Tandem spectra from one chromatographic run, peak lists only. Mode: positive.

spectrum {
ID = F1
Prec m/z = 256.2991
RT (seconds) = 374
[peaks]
109.071; 12
127.143; 7
154.947; 9
176.941; 5
190.928; 9
196.962; 6
197.128; 8
199.051; 8
203.165; 7
214.973; 9
223.209; 8
231.979; 6
252.926; 9
256.297; 100
}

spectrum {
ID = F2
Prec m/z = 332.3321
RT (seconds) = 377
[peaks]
136.931; 8
149.058; 100
150.065; 6
159.115; 7
197.009; 10
212.942; 11
216.020; 9
240.267; 21
241.108; 7
268.894; 8
270.876; 6
270.926; 14
307.212; 7
316.131; 8
330.193; 8
330.289; 13
330.336; 7
}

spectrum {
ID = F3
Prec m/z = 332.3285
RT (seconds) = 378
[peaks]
87.051; 2
100.046; 3
124.117; 2
149.059; 100
150.061; 15
151.064; 2
154.940; 2
160.957; 2
196.994; 4
204.058; 2
207.121; 2
232.832; 4
235.967; 4
240.269; 2
241.242; 2
246.024; 4
252.911; 2
267.152; 2
268.879; 3
270.046; 2
277.052; 2
289.202; 2
294.847; 3
298.222; 2
307.377; 2
316.123; 2
321.000; 3
332.330; 25
}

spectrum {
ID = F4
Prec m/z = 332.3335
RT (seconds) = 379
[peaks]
91.053; 8
105.029; 5
105.049; 4
127.105; 2
146.897; 3
149.059; 100
150.062; 14
151.095; 3
170.914; 2
197.010; 2
207.132; 3
220.891; 2
240.123; 4
240.266; 11
264.071; 3
268.892; 3
270.839; 2
270.905; 3
286.916; 4
302.855; 2
310.981; 3
313.218; 2
330.313; 5
332.332; 31
}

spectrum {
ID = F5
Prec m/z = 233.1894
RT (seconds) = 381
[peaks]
119.089; 16
149.018; 15
150.941; 10
152.089; 8
161.094; 14
161.135; 10
171.030; 10
175.030; 16
175.069; 15
190.092; 9
203.142; 9
209.061; 13
211.128; 7
213.935; 10
215.026; 16
219.075; 10
233.186; 100
}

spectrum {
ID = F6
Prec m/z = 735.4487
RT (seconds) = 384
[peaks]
89.056; 4
177.116; 5
204.134; 6
253.060; 4
255.156; 4
269.206; 5
337.096; 7
357.158; 4
420.802; 6
436.832; 4
437.080; 6
542.809; 4
543.201; 4
547.336; 5
580.403; 6
585.114; 7
627.925; 5
629.078; 6
632.931; 4
633.406; 6
636.866; 4
643.439; 7
683.670; 4
689.439; 18
692.982; 6
730.999; 5
732.508; 7
735.446; 100
}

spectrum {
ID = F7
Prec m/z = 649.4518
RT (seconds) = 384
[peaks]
142.947; 1
164.905; 1
268.299; 1
337.105; 100
338.107; 12
348.019; 1
469.049; 1
631.293; 1
639.442; 1
649.458; 15
}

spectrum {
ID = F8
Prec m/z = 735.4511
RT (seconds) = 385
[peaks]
88.045; 6
136.928; 5
142.952; 7
147.030; 6
184.073; 4
189.045; 6
225.109; 7
314.877; 5
337.106; 7
338.294; 6
346.857; 5
381.857; 4
384.782; 5
406.859; 5
420.843; 6
424.327; 5
466.538; 6
484.824; 5
552.758; 4
573.352; 4
598.065; 4
626.446; 8
631.410; 4
681.469; 5
689.438; 13
732.500; 14
733.424; 5
735.449; 100
}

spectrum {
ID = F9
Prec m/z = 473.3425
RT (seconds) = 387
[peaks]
131.107; 5
139.154; 7
149.021; 8
159.077; 6
178.983; 5
197.011; 7
252.912; 4
276.856; 4
278.876; 7
285.059; 4
306.878; 8
312.861; 4
319.959; 9
331.234; 10
337.198; 4
355.193; 6
366.135; 4
376.851; 7
391.085; 5
392.657; 7
392.888; 5
394.852; 5
403.014; 5
424.358; 5
427.097; 5
473.348; 100
}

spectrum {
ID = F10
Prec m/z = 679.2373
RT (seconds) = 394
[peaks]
124.934; 2
136.922; 3
163.075; 2
169.967; 2
215.063; 3
296.898; 3
300.177; 2
333.201; 3
337.103; 61
338.098; 4
338.127; 3
338.197; 3
338.913; 3
340.661; 3
351.398; 2
365.057; 7
365.136; 100
366.139; 24
367.155; 2
368.112; 2
368.142; 3
389.255; 2
405.271; 2
451.038; 2
473.041; 2
568.005; 3
601.017; 3
677.417; 4
}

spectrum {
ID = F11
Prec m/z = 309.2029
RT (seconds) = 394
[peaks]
139.004; 7
149.063; 10
195.122; 5
214.063; 4
221.153; 8
233.054; 6
264.160; 5
281.901; 6
284.142; 7
307.148; 6
307.231; 8
309.199; 100
}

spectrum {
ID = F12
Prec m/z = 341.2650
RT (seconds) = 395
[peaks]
91.060; 5
104.915; 6
105.031; 37
131.841; 5
160.098; 5
163.074; 100
164.929; 4
165.097; 4
172.994; 5
178.998; 4
200.937; 7
268.975; 4
288.124; 6
290.829; 3
325.193; 6
337.098; 6
338.093; 5
339.111; 9
341.265; 52
}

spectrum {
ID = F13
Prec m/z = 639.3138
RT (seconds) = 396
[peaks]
197.924; 5
250.080; 7
270.892; 4
312.843; 8
323.041; 9
325.200; 100
326.128; 6
326.196; 21
328.401; 5
334.220; 5
337.104; 95
338.113; 30
339.038; 7
365.121; 5
409.790; 5
449.163; 5
469.827; 5
489.035; 5
498.916; 5
520.940; 6
542.129; 6
585.507; 6
595.756; 5
605.045; 7
618.237; 5
621.556; 6
}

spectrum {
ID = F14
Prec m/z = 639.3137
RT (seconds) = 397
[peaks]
136.006; 5
160.960; 4
224.014; 3
268.785; 6
269.137; 3
283.267; 3
300.853; 4
305.091; 4
309.284; 4
313.166; 4
322.163; 3
325.135; 3
325.197; 100
325.680; 3
326.201; 21
327.209; 6
328.757; 4
337.105; 82
338.110; 11
339.310; 6
343.175; 4
368.841; 3
382.859; 4
424.769; 4
458.969; 3
482.722; 5
507.238; 5
637.112; 3
}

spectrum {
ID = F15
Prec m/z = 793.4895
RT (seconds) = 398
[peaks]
183.072; 9
184.064; 6
216.139; 6
246.878; 4
262.906; 5
313.277; 4
325.982; 6
382.861; 5
385.069; 6
389.247; 4
401.848; 4
427.077; 4
451.055; 7
467.847; 5
539.894; 4
555.009; 5
681.070; 5
689.449; 10
696.004; 5
698.992; 6
747.500; 18
748.476; 7
749.504; 4
787.075; 4
789.529; 11
790.542; 7
791.573; 4
793.495; 100
}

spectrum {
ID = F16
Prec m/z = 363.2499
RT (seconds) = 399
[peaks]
87.045; 6
105.026; 11
119.963; 6
133.089; 6
149.060; 6
163.073; 9
164.082; 7
241.185; 8
243.101; 11
250.076; 4
261.104; 5
262.894; 6
300.883; 4
306.220; 5
328.846; 4
335.274; 4
361.123; 7
361.178; 4
361.378; 6
363.249; 100
}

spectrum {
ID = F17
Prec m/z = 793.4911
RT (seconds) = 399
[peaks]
87.043; 10
313.249; 5
322.829; 3
348.870; 6
372.243; 4
373.421; 4
382.869; 7
385.894; 4
428.813; 3
460.530; 5
508.225; 4
517.292; 3
518.930; 3
526.014; 4
543.028; 4
613.168; 5
634.379; 4
677.334; 5
689.395; 3
689.454; 3
690.449; 4
690.638; 3
695.672; 4
747.494; 9
748.481; 7
748.878; 3
790.543; 11
793.499; 100
}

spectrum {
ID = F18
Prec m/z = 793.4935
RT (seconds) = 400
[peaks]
85.026; 4
87.043; 3
164.931; 5
227.124; 3
285.058; 4
337.102; 7
339.018; 5
345.388; 4
382.871; 3
392.105; 5
396.802; 3
479.069; 3
508.242; 4
621.285; 4
689.443; 7
701.469; 3
747.474; 10
748.481; 4
756.865; 4
757.760; 4
766.546; 4
785.799; 4
789.517; 5
790.479; 4
790.527; 5
790.581; 4
791.590; 5
793.491; 100
}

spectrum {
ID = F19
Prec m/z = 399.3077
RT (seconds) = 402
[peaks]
152.006; 5
157.012; 8
178.994; 5
186.016; 8
197.014; 5
279.283; 5
283.269; 5
310.304; 4
311.289; 5
319.160; 7
337.104; 4
338.109; 10
339.227; 4
360.984; 5
363.261; 7
379.237; 9
379.331; 6
393.201; 5
397.291; 6
397.318; 5
399.304; 100
}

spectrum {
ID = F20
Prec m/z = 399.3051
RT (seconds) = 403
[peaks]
160.922; 4
193.080; 7
250.054; 4
270.316; 4
282.869; 5
284.262; 4
287.129; 4
311.293; 10
312.300; 4
315.168; 4
325.254; 4
333.961; 5
335.095; 4
337.094; 6
397.246; 8
399.309; 100
}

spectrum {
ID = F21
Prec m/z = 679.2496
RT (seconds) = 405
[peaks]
164.926; 2
171.117; 3
189.078; 2
209.897; 2
292.910; 2
304.046; 2
314.856; 2
335.261; 2
337.106; 54
338.015; 2
338.064; 2
338.104; 16
339.109; 4
363.288; 2
364.707; 2
365.135; 100
365.208; 3
366.081; 2
366.138; 26
367.141; 4
378.950; 2
445.077; 4
457.758; 2
479.063; 2
488.029; 2
637.142; 4
637.335; 2
677.422; 3
}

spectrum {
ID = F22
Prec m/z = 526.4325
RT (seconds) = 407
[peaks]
107.070; 6
133.082; 11
177.111; 6
213.112; 7
221.137; 14
228.207; 8
252.871; 8
272.878; 6
283.170; 7
286.292; 10
318.948; 7
327.196; 100
328.201; 16
328.843; 9
329.201; 6
331.205; 6
337.157; 7
350.940; 11
353.192; 6
426.814; 7
445.745; 6
504.789; 6
509.364; 7
509.399; 8
519.496; 7
522.591; 6
523.607; 16
524.614; 11
}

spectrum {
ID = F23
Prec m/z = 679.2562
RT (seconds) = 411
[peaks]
119.046; 2
187.943; 4
194.941; 4
215.937; 3
273.929; 2
288.866; 2
310.833; 2
321.819; 2
326.839; 3
337.104; 63
338.110; 13
339.108; 4
365.137; 100
365.690; 2
366.137; 31
367.142; 4
382.854; 2
413.371; 2
474.036; 3
484.213; 3
492.924; 2
582.246; 3
619.029; 4
632.401; 2
676.461; 2
677.338; 3
677.395; 2
677.435; 3
}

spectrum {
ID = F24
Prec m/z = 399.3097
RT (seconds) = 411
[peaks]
105.018; 5
163.067; 9
175.017; 14
199.076; 9
206.102; 6
215.109; 8
231.079; 19
239.088; 5
266.889; 6
267.055; 6
274.097; 8
292.917; 6
296.881; 5
303.294; 5
311.293; 5
311.347; 4
337.090; 5
343.161; 7
377.162; 4
386.654; 4
397.228; 7
397.327; 5
397.459; 6
399.312; 100
}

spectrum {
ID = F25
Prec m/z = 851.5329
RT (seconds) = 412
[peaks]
87.030; 6
87.046; 5
88.047; 5
342.229; 3
358.853; 4
453.209; 3
460.770; 4
469.974; 5
510.774; 4
535.242; 4
549.400; 3
555.058; 3
559.365; 3
577.178; 4
583.894; 5
616.002; 6
637.815; 4
649.297; 4
652.840; 3
752.036; 4
759.544; 5
805.539; 12
807.992; 7
809.003; 3
847.591; 4
848.564; 4
850.031; 5
851.539; 100
}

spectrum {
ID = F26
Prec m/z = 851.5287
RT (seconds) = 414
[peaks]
87.044; 13
233.084; 6
245.934; 5
311.855; 5
323.863; 6
339.108; 5
365.144; 7
431.379; 7
452.048; 6
469.077; 8
484.753; 5
484.838; 5
508.884; 11
522.351; 5
528.721; 5
568.740; 5
632.864; 8
647.418; 5
664.655; 9
673.927; 6
750.966; 6
788.510; 7
805.532; 10
806.532; 16
807.554; 5
809.026; 14
834.445; 7
851.534; 100
}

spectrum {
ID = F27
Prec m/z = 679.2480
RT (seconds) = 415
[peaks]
123.113; 1
140.046; 2
146.959; 2
164.033; 1
205.003; 2
221.022; 2
233.001; 2
238.252; 1
242.966; 1
278.862; 2
304.830; 1
331.190; 2
336.841; 2
337.053; 1
337.102; 49
338.100; 7
338.679; 1
364.128; 2
365.136; 100
365.388; 1
366.139; 18
366.315; 2
367.134; 3
382.881; 2
397.009; 1
480.083; 2
677.436; 2
677.477; 2
}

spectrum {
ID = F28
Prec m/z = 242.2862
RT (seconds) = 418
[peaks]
85.099; 5
111.111; 3
142.948; 12
172.953; 2
180.995; 3
197.004; 2
216.918; 5
217.927; 4
223.100; 3
240.247; 2
242.283; 100
}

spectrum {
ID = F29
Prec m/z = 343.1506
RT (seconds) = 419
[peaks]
105.034; 22
106.035; 6
141.919; 3
154.931; 4
162.845; 3
163.073; 100
163.101; 5
164.079; 19
164.933; 4
165.087; 2
179.136; 2
221.131; 4
233.919; 4
239.162; 2
286.068; 3
298.854; 3
305.028; 2
323.007; 2
325.181; 3
341.189; 3
341.236; 2
}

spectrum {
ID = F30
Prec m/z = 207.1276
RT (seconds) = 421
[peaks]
105.032; 5
124.085; 33
125.066; 8
148.086; 38
164.943; 11
165.114; 100
166.094; 14
190.917; 11
}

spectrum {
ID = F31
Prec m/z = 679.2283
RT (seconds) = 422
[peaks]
124.091; 2
131.071; 3
137.111; 4
203.022; 2
262.920; 2
337.107; 45
338.107; 6
340.187; 3
362.914; 2
363.322; 2
365.137; 100
365.838; 2
366.141; 17
367.140; 6
382.871; 2
387.058; 2
410.834; 2
464.118; 2
490.033; 2
495.200; 2
495.744; 1
582.082; 2
591.066; 2
610.053; 2
622.994; 3
632.405; 2
663.462; 2
677.440; 4
}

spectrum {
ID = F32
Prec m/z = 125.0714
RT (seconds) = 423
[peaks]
84.959; 65
107.056; 77
115.963; 56
125.068; 100
}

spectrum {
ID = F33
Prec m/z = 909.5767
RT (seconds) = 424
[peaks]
117.090; 4
210.971; 5
217.114; 4
264.271; 5
282.878; 3
337.094; 4
367.142; 4
428.780; 4
436.302; 3
453.268; 4
466.767; 4
481.245; 4
538.367; 4
544.701; 4
596.469; 4
616.613; 4
655.000; 9
670.667; 6
733.080; 5
747.477; 4
810.706; 5
825.030; 4
863.557; 14
865.582; 4
904.622; 4
905.638; 6
906.623; 12
909.578; 100
}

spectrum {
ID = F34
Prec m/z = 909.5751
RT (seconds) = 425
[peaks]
87.043; 5
175.094; 3
203.128; 3
337.085; 3
338.115; 6
371.222; 2
390.793; 2
474.246; 2
496.803; 3
506.729; 2
518.752; 2
583.155; 3
675.673; 2
692.459; 3
715.013; 3
804.836; 2
806.594; 2
809.121; 3
816.803; 4
822.654; 2
863.565; 5
865.575; 2
890.632; 2
904.629; 3
905.628; 4
906.640; 3
907.612; 3
909.572; 100
}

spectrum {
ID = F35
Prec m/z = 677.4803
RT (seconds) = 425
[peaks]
87.043; 2
114.075; 2
142.084; 2
164.930; 5
224.901; 2
243.092; 2
244.899; 2
299.277; 2
337.042; 3
337.103; 63
338.108; 21
364.752; 3
365.092; 7
365.135; 100
366.080; 3
366.139; 31
367.141; 3
386.816; 2
415.235; 2
476.820; 2
491.085; 2
526.318; 4
577.029; 3
579.192; 2
672.722; 2
674.526; 2
675.424; 3
677.476; 29
}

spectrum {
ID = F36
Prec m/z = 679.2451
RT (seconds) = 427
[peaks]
101.071; 3
217.079; 2
229.752; 2
293.225; 2
294.826; 2
309.169; 2
337.032; 2
337.060; 3
337.101; 46
338.111; 8
360.969; 2
363.739; 2
365.067; 2
365.089; 3
365.135; 100
366.099; 2
366.139; 20
366.294; 2
367.130; 4
369.353; 2
579.201; 3
586.181; 2
631.409; 3
660.106; 2
676.127; 2
677.419; 6
677.495; 5
677.657; 2
}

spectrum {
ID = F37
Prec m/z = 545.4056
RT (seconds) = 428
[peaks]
101.076; 8
117.091; 4
197.118; 6
233.169; 5
262.911; 8
266.886; 4
309.158; 5
328.200; 5
337.070; 5
353.006; 5
353.805; 5
358.274; 9
370.837; 4
482.792; 4
515.198; 5
529.148; 5
543.185; 8
545.406; 100
}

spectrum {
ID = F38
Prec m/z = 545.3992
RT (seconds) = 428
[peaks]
128.949; 3
233.084; 9
262.904; 2
278.857; 2
296.329; 3
314.894; 3
327.205; 5
337.058; 3
337.102; 12
399.061; 4
416.187; 3
430.775; 3
452.885; 3
469.230; 3
503.305; 2
504.083; 3
537.862; 3
541.502; 3
543.441; 3
545.400; 100
}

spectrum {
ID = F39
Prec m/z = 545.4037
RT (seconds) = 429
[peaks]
149.059; 5
188.929; 7
233.076; 5
233.093; 8
233.169; 7
239.069; 6
242.286; 5
254.875; 9
258.194; 6
284.264; 6
337.094; 5
342.245; 5
347.191; 4
348.805; 6
349.090; 5
439.220; 5
448.786; 7
469.050; 7
543.242; 7
545.403; 100
}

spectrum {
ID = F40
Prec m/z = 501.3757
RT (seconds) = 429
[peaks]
111.013; 5
142.951; 3
176.947; 4
200.123; 5
246.949; 4
252.827; 3
284.881; 4
349.107; 5
350.403; 5
365.171; 5
382.961; 4
420.849; 3
441.050; 5
466.878; 3
495.829; 6
497.221; 4
498.282; 20
499.101; 3
499.311; 3
501.376; 100
}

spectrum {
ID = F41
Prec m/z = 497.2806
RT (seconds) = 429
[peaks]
89.059; 15
105.035; 5
115.074; 6
133.053; 7
133.089; 4
163.072; 5
213.063; 4
214.975; 4
215.094; 5
283.173; 36
285.189; 9
301.007; 3
301.193; 6
309.110; 3
334.103; 4
377.274; 4
396.916; 4
403.298; 4
423.005; 4
430.476; 3
440.938; 6
441.200; 7
442.181; 4
467.351; 4
494.564; 100
494.720; 4
495.573; 24
497.284; 57
}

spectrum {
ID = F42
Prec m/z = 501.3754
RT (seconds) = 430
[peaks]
87.031; 4
106.051; 3
375.133; 2
391.380; 3
442.212; 2
498.207; 3
498.289; 11
498.816; 2
499.243; 4
501.376; 100
}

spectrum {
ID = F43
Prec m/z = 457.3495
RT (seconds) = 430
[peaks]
95.087; 6
99.039; 3
101.068; 4
142.947; 7
164.926; 7
192.937; 4
200.122; 4
215.087; 6
257.092; 3
292.240; 4
337.111; 10
338.105; 6
340.333; 3
381.928; 3
387.837; 3
395.930; 4
396.904; 3
414.882; 4
438.350; 3
457.350; 100
}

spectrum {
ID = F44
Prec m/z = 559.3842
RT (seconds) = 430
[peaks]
101.094; 6
142.943; 5
146.110; 10
164.931; 6
190.931; 9
242.280; 6
258.317; 7
262.896; 6
266.882; 5
337.108; 11
344.197; 6
349.289; 9
384.366; 5
395.371; 6
404.982; 8
432.061; 7
460.784; 11
497.301; 8
500.818; 6
512.210; 6
516.341; 7
517.312; 9
526.770; 6
531.384; 6
532.854; 6
556.272; 6
559.386; 100
}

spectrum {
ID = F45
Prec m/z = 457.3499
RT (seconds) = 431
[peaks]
142.947; 6
164.928; 3
182.041; 4
218.961; 4
276.912; 2
337.105; 11
338.115; 6
357.140; 3
405.008; 5
455.279; 2
455.367; 3
457.348; 100
}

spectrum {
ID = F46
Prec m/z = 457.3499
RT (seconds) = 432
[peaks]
89.060; 4
124.080; 6
142.947; 18
164.923; 7
167.100; 4
173.095; 4
175.008; 5
175.110; 5
190.128; 5
211.969; 4
234.215; 4
262.900; 4
330.726; 5
337.048; 10
337.116; 10
338.114; 5
342.826; 5
346.806; 4
435.232; 4
435.935; 4
437.087; 4
455.405; 3
457.353; 100
}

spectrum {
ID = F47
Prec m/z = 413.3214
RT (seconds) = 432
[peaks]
85.102; 4
101.067; 4
149.043; 5
149.059; 5
150.061; 5
186.915; 5
328.843; 6
333.858; 4
349.244; 7
353.266; 4
366.812; 4
369.110; 4
407.269; 4
410.467; 4
411.082; 6
411.476; 14
413.319; 100
}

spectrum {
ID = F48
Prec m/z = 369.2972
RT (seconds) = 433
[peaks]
128.950; 7
135.115; 11
137.095; 6
210.851; 10
243.052; 6
254.882; 6
270.024; 7
286.002; 6
325.323; 13
339.263; 6
367.140; 22
369.296; 100
}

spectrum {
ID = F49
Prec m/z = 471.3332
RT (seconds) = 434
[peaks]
172.970; 4
202.031; 4
215.022; 5
228.999; 4
248.974; 4
251.045; 26
252.058; 3
282.282; 3
292.070; 4
297.956; 3
307.114; 22
311.295; 4
363.169; 22
369.362; 3
373.785; 6
379.309; 4
401.189; 3
412.159; 3
419.235; 21
467.538; 3
468.434; 5
468.494; 4
468.539; 11
469.262; 3
469.309; 7
469.473; 4
469.542; 6
471.329; 100
}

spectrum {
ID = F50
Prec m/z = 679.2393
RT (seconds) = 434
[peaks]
108.081; 2
142.945; 2
151.016; 2
173.024; 1
173.133; 1
231.828; 3
244.010; 2
267.278; 2
272.242; 2
337.032; 2
337.105; 45
338.107; 13
339.107; 2
364.922; 3
365.054; 2
365.136; 100
365.888; 2
366.137; 28
367.144; 4
432.315; 2
493.709; 1
533.694; 2
540.910; 2
631.341; 1
636.849; 2
663.163; 2
677.409; 3
677.464; 2
}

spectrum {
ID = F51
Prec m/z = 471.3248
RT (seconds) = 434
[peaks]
117.094; 5
175.013; 3
251.044; 31
252.048; 7
303.234; 3
307.106; 22
310.883; 4
320.979; 5
363.127; 8
363.173; 32
368.220; 4
371.046; 4
384.201; 4
386.781; 4
398.817; 3
405.796; 3
414.329; 4
415.352; 3
419.229; 28
466.763; 3
468.434; 7
468.464; 5
468.541; 17
469.216; 4
469.309; 8
469.445; 3
469.559; 3
471.329; 100
}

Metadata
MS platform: maXis
Study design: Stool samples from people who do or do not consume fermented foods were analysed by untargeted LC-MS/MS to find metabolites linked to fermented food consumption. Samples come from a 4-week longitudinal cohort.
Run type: pooled QC
Dataset: Danone fermentation study
